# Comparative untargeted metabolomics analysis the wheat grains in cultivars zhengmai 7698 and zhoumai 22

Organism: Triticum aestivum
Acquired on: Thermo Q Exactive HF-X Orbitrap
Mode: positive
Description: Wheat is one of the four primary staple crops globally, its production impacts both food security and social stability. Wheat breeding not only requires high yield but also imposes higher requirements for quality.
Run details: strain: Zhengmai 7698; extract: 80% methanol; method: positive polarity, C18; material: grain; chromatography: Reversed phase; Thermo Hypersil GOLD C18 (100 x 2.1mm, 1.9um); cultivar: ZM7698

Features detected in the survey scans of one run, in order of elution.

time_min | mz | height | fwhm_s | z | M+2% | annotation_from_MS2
8.90 | 447.2865 | 2.9e7 | 5 | 1 | - |
8.90 | 261.2211 | 4.4e7 | 8 | 1 | - | C18H29O+
8.91 | 278.2475 | 1.8e8 | 8 | 1 | 2 | C18H32NO+
8.91 | 226.9514 | 3.1e7 | 99 | - | - |
8.92 | 300.2293 | 7.6e8 | 9 | 1 | 2 |
8.97 | 325.2344 | 5.6e8 | 4 | 1 | 2 |
8.98 | 276.2294 | 2.1e9 | 9 | 1 | 2 |
8.98 | 254.2474 | 1.2e9 | 9 | 1 | 2 | C16H32NO+
8.98 | 338.1999 | 7.1e7 | 5 | 1 | - |
8.98 | 237.2212 | 5.3e7 | 9 | 1 | - |
8.98 | 529.4700 | 3.9e7 | 5 | 1 | - |
8.98 | 219.2107 | 2.8e7 | 9 | 1 | - |
8.99 | 375.2502 | 1.4e8 | 4 | 1 | 3 |
9.00 | 542.3210 | 5.1e8 | 5 | 1 | 6 |
9.00 | 520.3393 | 3.7e8 | 5 | 1 | 6 |
9.00 | 610.3087 | 3.8e7 | 5 | 1 | 6 |
9.00 | 277.2144 | 3.1e7 | 4 | 1 | - |
9.00 | 279.6469 | 2.6e7 | 5 | 2 | - |
9.01 | 500.2741 | 4.1e8 | 5 | 1 | 5 |
9.01 | 478.2923 | 2.9e8 | 5 | 1 | 4 |
9.01 | 522.2563 | 8.8e7 | 5 | 1 | 4 |
9.01 | 457.2322 | 3.2e7 | 5 | 1 | 4 |
9.03 | 808.5723 | 4.3e7 | 36 | - | - |
9.03 | 337.2733 | 4.2e7 | 7 | 1 | - |
9.03 | 629.4018 | 3.9e7 | 6 | 1 | 9 |
9.05 | 263.2367 | 3.4e7 | 5 | 1 | - | C18H31O+
9.05 | 544.2640 | 2.8e7 | 5 | 1 | 7 |
9.06 | 539.3182 | 1.0e9 | 5 | 1 | 6 |
9.06 | 677.3710 | 1.5e8 | 5 | 1 | 8 |
9.14 | 116.9860 | 4.6e7 | 15 | - | - |
9.15 | 806.5645 | 3.5e8 | 31 | 1 | - |
9.15 | 872.5377 | 9.3e7 | 13 | 1 | - |
9.15 | 874.5522 | 4.3e7 | 29 | 1 | - |
9.15 | 410.7614 | 3.7e7 | 13 | 2 | - |
9.15 | 794.6104 | 2.6e7 | 30 | 1 | 17 |
9.16 | 804.5502 | 7.6e8 | 18 | 1 | - |
9.17 | 504.3055 | 4.2e7 | 5 | 1 | - |
9.17 | 482.3235 | 2.9e7 | 6 | 1 | - |
9.21 | 346.2712 | 2.3e8 | 5 | 1 | 3 |
9.21 | 242.2476 | 1.7e8 | 4 | 1 | 1 |
